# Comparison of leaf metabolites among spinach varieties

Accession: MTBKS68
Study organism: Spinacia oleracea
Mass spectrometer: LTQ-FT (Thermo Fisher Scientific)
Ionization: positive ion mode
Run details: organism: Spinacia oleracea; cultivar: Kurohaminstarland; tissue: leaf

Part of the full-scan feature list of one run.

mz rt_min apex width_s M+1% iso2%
810.951 2.28 1.2e4 16 - -
304.637 2.28 1.1e4 24 - -
405.461 2.28 9.8e3 54 - -
1495.697 2.28 9.1e3 56 - -
117.590 2.28 6.8e3 26 - -
548.269 2.31 1.1e4 28 - -
359.752 2.31 1.1e4 35 - -
539.625 2.31 9.4e3 86 - -
359.743 2.31 9.3e3 20 - -
819.417 2.31 8.6e3 50 - -
382.039 2.31 5.1e3 16 - -
236.187 2.31 3.2e3 19 - -
1080.553 2.36 1.1e4 48 - -
641.271 2.36 6.9e3 40 - -
307.997 2.36 5.4e3 16 - -
309.998 2.39 2.7e4 14 - -
382.029 2.42 2.2e4 204 - -
541.616 2.42 9.0e3 107 - -
1361.765 2.42 8.3e3 117 - -
394.326 2.42 8.0e3 23 - -
405.205 2.42 6.3e3 39 - -
1125.685 2.45 9.7e3 19 - -
376.016 2.45 2.2e3 16 - -
309.998 2.54 2.7e4 10 - -
235.182 2.62 1.9e4 10 - -
844.459 2.62 5.6e3 21 - -
539.613 2.65 5.9e3 21 - -
811.941 2.65 3.5e3 19 - -
377.035 2.68 5.4e3 26 - -
117.591 2.68 2.9e3 16 - -
236.174 2.68 2.0e3 18 - -
189.018 2.71 1.5e4 30 - -
609.242 2.71 8.9e3 12 - -
819.417 2.75 5.7e3 32 - -
570.311 2.75 2.9e3 30 - -
553.249 2.78 2.8e3 18 - -
308.001 2.83 3.9e4 20 - -
188.019 2.83 1.9e4 40 - -
415.198 2.83 1.4e4 26 - -
810.849 2.83 1.0e4 16 - -
